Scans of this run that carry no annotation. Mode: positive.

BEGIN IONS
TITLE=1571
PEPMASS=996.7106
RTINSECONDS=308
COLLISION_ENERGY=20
188.138 28
215.178 40
233.194 34
307.231 100
308.239 20
335.255 88
335.271 26
359.231 20
567.411 18
567.459 28
585.437 28
585.460 23
586.460 23
996.708 81
END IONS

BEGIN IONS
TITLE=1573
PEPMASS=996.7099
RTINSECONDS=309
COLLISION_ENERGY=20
135.114 12
135.122 36
147.123 18
215.186 18
233.193 21
307.228 100
308.225 24
308.247 12
335.258 82
395.248 16
567.441 21
585.469 43
586.447 26
996.698 26
END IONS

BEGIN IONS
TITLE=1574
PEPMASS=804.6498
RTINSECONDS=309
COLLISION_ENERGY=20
262.247 6
263.238 3
280.268 10
282.269 2
298.270 10
307.069 2
674.632 7
692.652 100
693.654 39
694.657 9
END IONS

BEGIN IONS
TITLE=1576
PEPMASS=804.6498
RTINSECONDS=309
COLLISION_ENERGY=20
262.253 3
280.264 7
298.278 12
299.283 3
674.648 4
679.666 2
692.654 100
692.926 4
692.985 6
693.658 55
694.656 13
708.602 2
END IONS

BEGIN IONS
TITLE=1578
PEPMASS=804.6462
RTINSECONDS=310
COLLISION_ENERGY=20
262.242 4
280.263 6
298.271 10
298.287 2
674.623 4
675.657 5
692.659 100
692.922 3
693.653 56
694.663 11
END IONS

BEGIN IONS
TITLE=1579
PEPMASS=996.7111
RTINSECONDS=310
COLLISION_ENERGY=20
133.104 19
233.190 19
233.200 19
261.218 17
280.303 36
307.211 22
307.228 91
335.262 78
336.235 19
336.258 21
425.283 15
585.444 47
586.432 32
996.715 100
END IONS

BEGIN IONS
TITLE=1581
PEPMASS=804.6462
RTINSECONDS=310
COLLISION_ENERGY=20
262.245 4
262.258 5
263.246 3
280.255 5
280.267 5
298.269 10
298.287 3
692.602 7
692.656 100
693.654 54
694.658 7
END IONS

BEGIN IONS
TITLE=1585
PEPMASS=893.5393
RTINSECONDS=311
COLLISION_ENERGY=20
481.189 5
483.226 3
555.223 100
556.227 45
557.222 18
583.217 22
584.206 7
584.237 4
585.216 6
614.236 35
615.242 80
616.246 45
617.249 19
893.536 38
END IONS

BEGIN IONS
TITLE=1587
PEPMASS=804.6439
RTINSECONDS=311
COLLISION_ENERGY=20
262.251 2
263.257 2
280.244 4
280.269 10
281.270 3
298.270 3
298.283 3
407.667 3
674.640 6
692.654 100
693.659 51
694.662 7
695.665 3
804.639 2
END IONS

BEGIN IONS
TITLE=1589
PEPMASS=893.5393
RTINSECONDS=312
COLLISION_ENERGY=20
555.222 100
556.226 53
557.226 22
583.220 27
584.220 12
585.224 6
587.244 4
614.237 37
615.189 3
615.244 86
616.244 46
617.245 20
833.520 3
893.542 42
END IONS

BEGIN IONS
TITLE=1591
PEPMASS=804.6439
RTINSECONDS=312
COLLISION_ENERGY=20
245.234 2
262.254 4
280.262 4
298.275 6
392.255 3
674.639 4
675.626 2
692.651 100
693.656 44
694.664 10
695.646 2
END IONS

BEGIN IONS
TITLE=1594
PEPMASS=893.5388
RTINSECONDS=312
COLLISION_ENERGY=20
481.187 4
555.222 100
556.225 52
557.226 24
558.223 4
582.208 3
583.218 28
584.222 15
614.238 38
615.243 89
616.243 53
617.245 23
618.243 3
893.539 39
END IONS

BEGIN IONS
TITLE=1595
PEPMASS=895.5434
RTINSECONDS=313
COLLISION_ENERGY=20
555.223 78
556.226 100
557.223 55
558.227 15
583.218 17
584.223 25
585.220 16
614.237 21
615.241 76
616.244 95
617.243 47
618.246 17
893.540 11
895.540 34
END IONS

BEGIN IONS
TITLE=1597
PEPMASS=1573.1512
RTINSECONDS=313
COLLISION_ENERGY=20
614.232 5
614.266 2
615.116 3
615.242 25
616.225 4
616.261 3
617.251 3
892.536 6
893.537 100
894.540 52
895.521 4
895.562 5
1573.144 16
END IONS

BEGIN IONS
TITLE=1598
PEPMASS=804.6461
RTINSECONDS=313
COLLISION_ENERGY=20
169.168 2
250.254 2
263.245 2
280.262 5
280.279 4
298.276 5
299.279 3
674.613 6
692.652 100
693.636 17
693.665 34
694.629 6
694.659 7
787.646 3
END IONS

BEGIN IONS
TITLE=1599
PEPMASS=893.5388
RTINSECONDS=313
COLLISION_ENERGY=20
481.185 4
555.222 100
556.225 54
557.224 24
558.226 3
582.214 3
583.217 25
584.222 14
585.221 6
614.236 37
615.242 94
616.244 54
617.244 21
893.538 40
END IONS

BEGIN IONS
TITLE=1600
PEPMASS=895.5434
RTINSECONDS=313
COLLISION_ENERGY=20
555.224 74
556.225 100
557.224 53
558.230 15
583.220 17
584.222 23
585.220 13
614.234 22
615.243 78
616.245 93
617.244 45
618.249 14
893.542 10
895.542 34
END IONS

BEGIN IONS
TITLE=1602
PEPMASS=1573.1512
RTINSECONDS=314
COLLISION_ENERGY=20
614.232 3
615.244 30
616.247 8
617.256 2
827.076 3
892.536 5
893.539 100
894.539 62
895.528 11
895.578 4
1573.161 13
END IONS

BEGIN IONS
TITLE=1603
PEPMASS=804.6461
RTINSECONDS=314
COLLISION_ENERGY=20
208.144 2
262.251 8
298.272 3
299.285 3
412.417 2
674.667 5
675.634 2
692.656 100
693.649 30
693.683 28
694.657 7
695.659 4
787.658 4
END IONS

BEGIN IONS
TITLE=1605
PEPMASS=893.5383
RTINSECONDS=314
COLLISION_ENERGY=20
481.187 4
555.223 100
556.226 51
557.225 24
582.205 3
583.218 26
584.219 14
585.226 6
587.245 3
614.236 42
615.242 92
616.245 50
617.244 18
893.539 40
END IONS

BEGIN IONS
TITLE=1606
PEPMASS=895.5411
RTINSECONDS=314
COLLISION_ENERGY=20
555.223 73
556.226 100
557.225 57
558.227 15
583.216 19
584.222 25
585.221 15
614.237 20
615.242 75
616.245 91
617.245 53
618.248 13
893.541 12
895.542 32
END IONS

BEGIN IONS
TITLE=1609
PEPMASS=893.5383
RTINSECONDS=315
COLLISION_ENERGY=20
481.186 4
555.223 100
556.224 52
557.223 25
582.213 3
583.217 26
584.219 14
585.218 6
614.236 45
615.242 93
616.245 49
617.245 21
833.523 3
893.538 41
END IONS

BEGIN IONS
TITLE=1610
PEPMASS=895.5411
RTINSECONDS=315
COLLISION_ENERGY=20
555.223 72
556.225 100
557.226 50
558.226 16
583.216 21
584.222 24
585.223 15
614.237 20
615.242 82
616.244 96
617.244 54
618.248 13
893.534 13
895.541 35
END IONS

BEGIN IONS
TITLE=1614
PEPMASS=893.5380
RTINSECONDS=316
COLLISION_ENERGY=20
481.187 6
555.223 100
556.226 54
557.224 24
582.212 3
583.218 27
584.219 14
585.218 7
614.235 49
615.242 95
616.245 52
617.245 21
833.520 4
893.538 40
END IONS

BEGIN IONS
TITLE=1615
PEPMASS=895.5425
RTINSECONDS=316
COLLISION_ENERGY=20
555.223 77
556.226 100
557.226 55
558.228 15
583.215 18
584.220 27
585.218 15
614.235 20
615.242 82
616.244 95
617.245 50
618.245 13
893.533 10
895.543 36
END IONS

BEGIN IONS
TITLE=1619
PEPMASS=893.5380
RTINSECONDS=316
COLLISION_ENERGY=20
481.187 5
555.223 99
556.225 52
557.226 24
582.207 4
583.218 26
584.219 13
585.217 6
614.237 54
615.241 100
616.244 53
617.243 18
834.515 3
893.539 43
END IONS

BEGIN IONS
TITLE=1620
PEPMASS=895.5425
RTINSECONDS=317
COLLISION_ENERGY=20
555.222 73
556.226 82
557.225 47
558.229 16
583.217 15
584.219 21
585.218 12
614.237 22
615.241 75
616.244 100
617.241 50
618.244 13
893.536 10
895.538 35
END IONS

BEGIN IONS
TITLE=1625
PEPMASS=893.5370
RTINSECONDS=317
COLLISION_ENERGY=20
481.188 5
482.191 3
555.224 97
556.225 51
557.225 22
582.211 4
583.215 30
584.221 13
585.218 8
614.236 60
615.242 100
616.244 56
617.240 21
893.535 50
END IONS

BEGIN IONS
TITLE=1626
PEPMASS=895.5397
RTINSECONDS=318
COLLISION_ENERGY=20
555.223 77
556.224 97
557.223 51
558.228 13
583.215 21
584.222 25
585.219 14
614.237 18
615.242 83
616.246 100
617.248 45
618.248 15
893.530 10
895.538 34
END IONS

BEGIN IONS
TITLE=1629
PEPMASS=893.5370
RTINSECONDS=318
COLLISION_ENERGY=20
481.190 7
482.189 3
555.222 97
556.227 49
557.223 23
582.206 4
583.217 27
584.219 14
585.216 4
614.236 58
615.241 100
616.243 56
617.248 20
893.535 41
END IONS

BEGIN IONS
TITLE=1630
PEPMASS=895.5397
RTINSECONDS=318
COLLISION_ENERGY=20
555.224 73
556.224 96
557.223 49
558.221 14
583.215 19
584.215 31
585.212 12
614.235 25
615.241 87
616.243 100
617.241 53
618.240 13
893.538 9
895.542 34
END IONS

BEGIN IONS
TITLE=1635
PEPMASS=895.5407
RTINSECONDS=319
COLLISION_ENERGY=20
555.224 56
556.228 76
557.224 49
558.207 6
583.214 18
583.237 5
584.214 20
585.229 7
614.237 20
615.240 78
616.243 100
617.247 40
618.248 10
895.539 30
END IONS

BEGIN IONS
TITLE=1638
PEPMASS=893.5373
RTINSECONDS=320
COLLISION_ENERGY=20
481.192 6
555.223 90
556.227 37
557.226 15
558.221 4
583.219 18
584.219 13
585.222 5
614.234 61
615.242 100
616.238 48
617.247 19
833.495 3
893.533 42
END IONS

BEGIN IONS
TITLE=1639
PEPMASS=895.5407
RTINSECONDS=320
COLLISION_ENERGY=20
555.226 55
556.226 74
557.221 24
557.250 12
558.209 17
558.253 9
583.208 10
584.212 13
584.238 13
614.233 22
615.246 74
616.246 100
617.248 46
895.544 28
END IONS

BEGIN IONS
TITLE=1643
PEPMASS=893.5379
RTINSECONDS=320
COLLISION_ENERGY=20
555.224 89
556.227 36
556.248 13
557.229 18
558.210 7
583.200 12
583.228 12
584.213 12
614.239 69
615.246 100
616.228 17
616.249 51
617.233 10
893.547 35
END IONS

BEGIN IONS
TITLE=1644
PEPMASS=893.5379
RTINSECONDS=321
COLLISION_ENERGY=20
481.168 6
481.198 5
555.220 91
556.218 34
556.249 18
557.219 22
582.209 5
583.229 29
584.217 11
614.237 69
615.246 100
616.243 60
617.244 18
893.538 48
END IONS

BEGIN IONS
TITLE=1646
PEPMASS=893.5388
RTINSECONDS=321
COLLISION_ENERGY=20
482.189 4
555.222 76
556.225 50
557.206 18
557.237 9
582.203 4
583.208 19
584.226 16
614.238 53
615.239 100
616.242 36
617.239 11
617.295 4
893.537 25
END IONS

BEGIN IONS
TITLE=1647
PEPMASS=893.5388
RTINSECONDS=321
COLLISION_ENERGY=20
481.194 7
555.215 52
555.240 29
556.191 6
556.227 33
557.229 18
583.214 14
583.245 7
584.227 8
614.241 65
615.241 100
616.239 56
617.249 17
893.550 45
END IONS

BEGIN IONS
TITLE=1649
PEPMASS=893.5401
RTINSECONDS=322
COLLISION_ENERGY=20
481.194 4
555.224 66
556.222 27
556.243 9
557.216 6
557.236 13
583.199 6
583.229 9
584.214 7
614.243 55
615.243 100
616.245 46
617.236 12
893.535 27
END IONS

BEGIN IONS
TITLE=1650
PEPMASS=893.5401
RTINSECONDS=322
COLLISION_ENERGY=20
331.254 8
555.209 56
555.234 52
556.226 45
557.232 18
583.211 13
584.234 16
587.256 6
614.232 69
615.245 100
616.244 54
617.243 19
753.621 15
893.541 25
END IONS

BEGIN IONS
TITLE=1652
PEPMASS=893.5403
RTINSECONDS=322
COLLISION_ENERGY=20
555.207 39
555.227 77
556.224 57
557.212 11
583.215 20
584.244 11
614.217 15
614.244 73
615.244 100
616.243 57
617.242 23
753.636 11
754.637 10
893.532 29
END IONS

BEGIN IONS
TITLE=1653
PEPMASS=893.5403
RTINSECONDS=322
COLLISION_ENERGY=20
555.184 13
555.224 61
556.223 76
557.220 16
583.219 30
584.228 11
614.209 20
614.236 85
615.240 100
616.232 46
616.260 20
617.243 16
753.636 14
893.531 44
END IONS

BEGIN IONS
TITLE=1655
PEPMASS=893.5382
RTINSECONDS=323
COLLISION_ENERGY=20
481.198 8
555.221 88
556.226 67
557.201 25
583.226 17
585.204 8
587.252 8
614.228 69
615.243 100
616.179 8
616.239 48
616.264 18
617.239 17
893.538 43
END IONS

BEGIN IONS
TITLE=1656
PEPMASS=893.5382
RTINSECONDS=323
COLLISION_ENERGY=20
555.227 100
556.221 40
557.214 24
583.200 9
584.223 9
614.229 55
614.252 30
615.248 96
616.230 24
616.257 35
617.236 30
692.658 8
753.644 9
893.535 48
END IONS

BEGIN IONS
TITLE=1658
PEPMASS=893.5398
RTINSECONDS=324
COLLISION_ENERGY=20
187.837 15
555.223 100
556.231 56
557.222 29
583.218 15
584.202 11
613.267 16
614.209 15
614.238 48
615.221 55
615.255 63
616.234 62
617.242 19
893.532 49
END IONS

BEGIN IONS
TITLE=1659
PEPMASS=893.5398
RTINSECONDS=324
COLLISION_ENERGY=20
555.220 62
556.205 8
556.227 30
556.249 13
557.222 28
583.206 8
614.222 32
614.256 20
615.242 100
616.242 30
617.241 23
734.501 10
753.623 7
893.543 24
END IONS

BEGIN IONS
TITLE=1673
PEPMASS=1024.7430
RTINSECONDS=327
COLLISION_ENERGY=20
135.122 18
147.120 21
233.191 23
261.216 22
307.229 77
335.246 29
335.261 100
336.248 27
336.276 26
423.284 25
567.445 31
585.446 79
586.451 30
1024.740 66
END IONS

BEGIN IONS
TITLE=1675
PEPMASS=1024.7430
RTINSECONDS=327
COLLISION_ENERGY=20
121.099 15
135.117 13
159.117 13
173.126 18
261.221 39
307.224 73
308.233 21
335.257 100
336.253 13
423.277 23
567.438 22
568.439 14
585.453 69
1024.749 62
END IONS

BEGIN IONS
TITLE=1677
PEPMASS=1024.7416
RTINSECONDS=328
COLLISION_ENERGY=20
133.103 17
135.115 17
215.182 19
233.189 13
261.211 21
261.227 15
307.229 62
335.256 100
336.256 28
423.278 13
567.433 19
585.455 45
586.454 16
1024.745 64
END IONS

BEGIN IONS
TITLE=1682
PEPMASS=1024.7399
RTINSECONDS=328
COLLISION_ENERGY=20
135.119 16
215.177 12
261.221 35
307.228 74
308.232 14
335.256 100
336.258 13
337.272 18
405.262 14
423.281 19
567.443 30
585.444 54
586.452 25
1024.737 70
END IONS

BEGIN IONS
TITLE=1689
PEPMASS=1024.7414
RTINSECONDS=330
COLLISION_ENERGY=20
135.119 16
173.134 15
215.179 20
233.193 14
261.222 38
307.229 78
308.229 27
335.259 100
336.260 22
423.277 24
567.441 34
585.450 67
586.457 26
1024.741 81
END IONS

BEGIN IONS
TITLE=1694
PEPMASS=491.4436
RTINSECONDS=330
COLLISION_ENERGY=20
105.070 2
107.081 2
127.045 1
135.085 2
183.099 2
193.159 2
209.117 2
225.150 2
239.172 1
267.208 1
281.257 1
293.209 2
351.309 2
491.444 100
END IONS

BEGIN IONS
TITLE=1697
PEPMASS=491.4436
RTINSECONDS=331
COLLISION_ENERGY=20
101.073 3
111.010 2
123.043 2
125.094 3
197.113 1
225.133 3
237.172 1
238.812 2
239.164 1
295.228 3
309.243 1
351.281 1
365.310 2
491.444 100
END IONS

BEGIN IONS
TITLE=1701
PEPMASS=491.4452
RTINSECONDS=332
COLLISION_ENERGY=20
111.010 1
127.896 1
139.041 3
149.133 2
181.097 1
239.169 1
251.165 1
267.196 2
268.203 2
281.210 1
351.298 1
381.403 1
417.352 3
491.445 100
END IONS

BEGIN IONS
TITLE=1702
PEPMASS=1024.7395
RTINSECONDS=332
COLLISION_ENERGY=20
121.101 12
173.135 13
261.223 24
307.227 66
307.251 16
335.258 100
336.261 17
405.265 17
423.267 25
567.426 24
568.448 13
585.448 57
586.447 17
1024.744 85
END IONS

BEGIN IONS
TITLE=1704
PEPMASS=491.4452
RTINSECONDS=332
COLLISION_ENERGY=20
111.012 2
111.126 2
125.110 3
127.037 1
153.123 1
197.120 1
209.160 1
225.154 1
253.186 1
308.241 1
309.242 1
421.375 1
489.422 1
491.445 100
END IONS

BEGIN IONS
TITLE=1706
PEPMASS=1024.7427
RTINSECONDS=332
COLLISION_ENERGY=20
233.195 13
261.222 28
307.225 42
307.242 12
329.241 11
335.253 100
336.261 18
423.273 14
567.445 22
568.440 13
575.507 16
585.451 23
586.460 14
1024.745 72
END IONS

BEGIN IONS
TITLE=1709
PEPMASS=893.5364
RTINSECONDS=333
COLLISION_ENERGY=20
481.168 4
555.224 67
556.220 48
557.205 4
557.228 6
583.230 4
584.210 4
614.163 6
614.236 100
615.242 76
616.244 38
617.206 4
617.245 14
893.538 20
END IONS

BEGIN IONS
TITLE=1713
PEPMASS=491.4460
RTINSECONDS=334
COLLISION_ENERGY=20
107.091 2
109.104 1
111.017 2
126.037 1
127.043 2
167.110 1
181.097 3
196.925 1
210.125 1
239.184 1
267.199 3
337.290 2
338.271 1
491.441 100
END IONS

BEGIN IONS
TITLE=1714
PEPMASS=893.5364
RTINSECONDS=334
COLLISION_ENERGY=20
481.195 6
482.193 3
483.197 6
555.221 44
556.229 33
557.216 5
557.246 4
587.250 4
614.237 100
615.238 77
616.244 36
617.224 3
617.254 9
729.650 3
END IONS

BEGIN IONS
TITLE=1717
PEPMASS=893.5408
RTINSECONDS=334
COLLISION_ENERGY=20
481.184 10
482.196 5
555.224 58
556.228 37
556.405 3
557.225 15
587.253 3
614.234 87
615.150 4
615.240 100
616.216 15
616.250 38
617.239 10
893.547 21
END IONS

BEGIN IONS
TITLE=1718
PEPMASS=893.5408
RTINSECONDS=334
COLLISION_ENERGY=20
325.942 4
481.186 4
539.206 4
555.224 55
556.225 26
557.209 3
557.232 6
571.210 7
614.229 98
615.242 100
616.235 36
617.194 2
617.242 10
893.535 19
END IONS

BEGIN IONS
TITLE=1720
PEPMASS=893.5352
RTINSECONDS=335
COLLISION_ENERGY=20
390.374 7
481.184 9
482.176 3
555.227 56
556.229 38
557.223 10
583.221 4
614.237 81
615.240 100
616.240 38
617.216 3
617.249 13
806.550 7
893.543 23
END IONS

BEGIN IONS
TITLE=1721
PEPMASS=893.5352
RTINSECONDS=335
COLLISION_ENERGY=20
482.189 3
485.215 3
553.218 3
555.218 54
555.244 19
556.212 13
556.241 15
557.221 10
604.295 5
614.231 100
615.241 90
616.245 45
617.249 9
893.542 28
END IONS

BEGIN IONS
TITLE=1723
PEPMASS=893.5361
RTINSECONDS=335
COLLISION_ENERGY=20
481.181 6
555.221 60
556.221 17
556.242 6
557.215 11
587.258 3
614.172 3
614.238 91
615.242 100
616.236 43
617.235 5
617.260 6
753.630 4
893.530 10
END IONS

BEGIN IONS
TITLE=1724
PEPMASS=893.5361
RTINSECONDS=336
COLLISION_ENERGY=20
481.179 14
539.226 6
555.202 20
555.226 34
556.224 24
557.209 7
614.237 100
615.222 35
615.247 58
616.216 9
616.243 30
617.231 7
754.625 6
893.547 15
END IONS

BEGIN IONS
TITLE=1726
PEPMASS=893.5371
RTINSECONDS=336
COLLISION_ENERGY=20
481.184 5
482.181 8
555.221 54
556.226 22
614.235 100
614.281 8
615.195 6
615.244 99
616.213 9
616.236 26
616.266 10
617.232 9
617.265 10
893.535 26
END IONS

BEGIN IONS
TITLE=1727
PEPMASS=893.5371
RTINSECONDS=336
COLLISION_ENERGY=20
481.194 8
555.223 45
556.231 28
557.208 12
557.231 6
584.203 12
614.235 80
614.262 21
615.241 100
616.230 27
616.256 21
617.222 6
617.255 7
893.531 16
END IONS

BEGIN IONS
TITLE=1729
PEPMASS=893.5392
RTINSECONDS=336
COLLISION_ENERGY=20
105.066 4
481.179 5
482.201 4
555.226 51
556.224 27
557.203 31
557.229 11
614.238 100
614.400 4
615.239 92
616.175 13
616.236 39
617.245 14
893.547 16
END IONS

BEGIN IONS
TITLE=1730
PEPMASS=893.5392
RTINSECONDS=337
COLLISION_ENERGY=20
481.187 6
555.210 25
555.231 30
556.211 8
556.240 17
557.243 7
582.214 6
583.201 10
614.236 100
615.213 32
615.241 51
616.233 22
616.263 13
617.238 8
END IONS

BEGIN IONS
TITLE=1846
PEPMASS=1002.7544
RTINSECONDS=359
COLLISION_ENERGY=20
239.229 63
239.241 38
274.329 31
307.231 94
335.253 98
383.274 54
384.271 56
401.281 58
401.305 37
402.296 33
567.430 42
585.459 84
586.454 45
1002.751 100
END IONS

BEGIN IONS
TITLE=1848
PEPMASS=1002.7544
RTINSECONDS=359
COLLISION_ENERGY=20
121.106 20
213.159 61
239.246 25
308.235 47
335.258 92
383.281 47
401.288 54
567.411 28
573.488 29
585.449 48
586.458 36
617.473 72
735.537 80
1002.751 100
END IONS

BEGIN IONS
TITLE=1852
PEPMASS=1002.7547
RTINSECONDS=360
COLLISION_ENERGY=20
145.099 24
239.239 35
307.228 45
335.256 100
383.275 48
401.292 68
423.314 22
462.326 26
510.848 27
567.437 36
575.507 22
585.455 65
586.440 24
967.666 26
END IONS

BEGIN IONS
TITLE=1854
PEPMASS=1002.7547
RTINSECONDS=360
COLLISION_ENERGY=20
135.127 20
213.163 46
215.177 31
239.237 43
307.227 73
335.262 65
401.284 69
401.303 25
475.395 61
567.436 32
575.501 47
585.438 100
586.452 25
1002.762 91
END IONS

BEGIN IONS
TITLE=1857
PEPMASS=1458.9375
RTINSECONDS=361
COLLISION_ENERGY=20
595.468 100
596.472 34
597.486 6
1441.922 10
1442.921 6
END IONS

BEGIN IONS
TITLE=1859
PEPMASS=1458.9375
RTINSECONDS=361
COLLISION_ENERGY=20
595.469 100
596.473 38
597.473 3
1441.928 5
1442.948 3
END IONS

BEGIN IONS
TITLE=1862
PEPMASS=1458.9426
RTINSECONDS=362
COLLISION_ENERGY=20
595.469 100
596.478 32
597.483 3
1441.916 6
1442.956 2
1443.895 2
END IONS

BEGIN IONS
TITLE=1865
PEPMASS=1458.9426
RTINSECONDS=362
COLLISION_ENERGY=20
595.470 100
596.456 11
596.476 27
597.473 3
1441.871 2
1441.927 6
1442.914 6
END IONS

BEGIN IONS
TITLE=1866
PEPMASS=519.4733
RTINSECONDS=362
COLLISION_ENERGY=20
107.079 1
109.094 2
127.046 1
135.125 1
225.149 1
239.166 2
251.155 1
253.172 1
253.321 1
281.207 1
309.235 1
310.238 1
337.275 1
519.475 100
END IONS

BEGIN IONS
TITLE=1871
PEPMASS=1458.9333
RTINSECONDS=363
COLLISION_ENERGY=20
595.342 3
595.469 100
596.472 31
597.472 3
1441.853 3
1441.916 4
1442.877 3
1442.935 3
END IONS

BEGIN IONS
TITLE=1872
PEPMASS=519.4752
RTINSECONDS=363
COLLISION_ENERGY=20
111.012 1
167.104 1
183.105 1
209.120 1
211.134 2
223.128 1
225.154 1
237.157 1
247.251 1
253.184 1
281.203 1
309.240 2
365.291 1
519.475 100
END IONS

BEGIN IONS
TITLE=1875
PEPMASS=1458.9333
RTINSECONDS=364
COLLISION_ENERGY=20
595.471 100
596.472 42
597.471 4
1441.913 7
1442.915 3
1442.978 4
END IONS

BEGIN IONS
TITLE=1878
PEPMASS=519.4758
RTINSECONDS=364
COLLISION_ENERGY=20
111.003 2
111.012 1
128.954 1
195.115 1
197.104 1
225.148 1
239.166 2
267.200 1
281.218 1
323.263 1
351.755 1
352.297 1
435.451 1
519.475 100
END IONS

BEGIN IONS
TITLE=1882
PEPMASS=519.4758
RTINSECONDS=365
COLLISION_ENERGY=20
111.011 1
121.095 1
153.128 1
195.100 1
197.123 1
211.130 1
239.156 1
253.174 1
281.213 1
323.259 1
407.356 4
449.406 1
510.292 1
519.472 100
END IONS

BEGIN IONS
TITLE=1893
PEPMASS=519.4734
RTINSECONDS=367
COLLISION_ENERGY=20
111.014 1
135.118 1
139.041 2
165.097 2
191.175 2
211.127 2
267.187 2
281.213 2
295.229 2
337.276 1
421.367 1
463.400 2
491.450 1
519.475 100
END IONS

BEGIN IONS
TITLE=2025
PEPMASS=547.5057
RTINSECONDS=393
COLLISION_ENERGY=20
139.036 1
159.865 1
164.146 1
167.095 1
171.988 1
195.145 2
196.110 2
205.157 1
211.134 3
239.164 1
281.212 1
393.314 1
449.400 1
547.508 100
END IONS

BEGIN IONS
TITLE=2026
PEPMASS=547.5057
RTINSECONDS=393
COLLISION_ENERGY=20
181.085 2
195.099 1
205.026 1
209.122 1
211.133 2
225.143 1
239.153 2
267.163 1
281.208 2
309.245 1
324.266 1
379.320 1
469.913 1
547.509 100
END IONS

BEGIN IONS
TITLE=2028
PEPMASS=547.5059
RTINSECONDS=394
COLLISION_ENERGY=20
111.000 3
111.012 1
153.050 1
153.093 1
225.141 1
237.147 1
239.167 1
267.196 2
309.244 2
334.136 1
337.253 1
379.325 1
477.435 1
547.505 100
END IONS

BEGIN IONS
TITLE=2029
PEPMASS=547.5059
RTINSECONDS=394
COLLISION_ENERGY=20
121.065 1
135.117 1
169.092 1
209.117 1
223.130 1
225.145 2
239.171 2
279.193 1
309.251 1
312.797 1
323.261 1
365.308 1
491.422 1
547.510 100
END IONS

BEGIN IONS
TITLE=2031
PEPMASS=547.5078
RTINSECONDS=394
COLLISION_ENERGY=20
111.007 2
113.029 1
153.095 1
209.106 1
211.128 1
239.162 2
253.185 3
281.209 2
289.354 1
295.197 4
310.237 3
365.302 2
393.330 2
547.506 100
END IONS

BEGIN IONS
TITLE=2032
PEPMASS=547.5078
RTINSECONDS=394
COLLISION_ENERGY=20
105.037 1
111.010 1
127.040 1
149.139 1
167.066 1
195.094 1
239.167 1
268.204 1
281.218 1
295.215 1
351.285 1
394.337 1
477.415 1
547.510 100
END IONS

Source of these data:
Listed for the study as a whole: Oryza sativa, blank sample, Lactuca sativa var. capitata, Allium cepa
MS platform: Waters Xevo G2 Q-Tof
This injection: tissue: leaf, stem; organism: Eutrema japonicum
Data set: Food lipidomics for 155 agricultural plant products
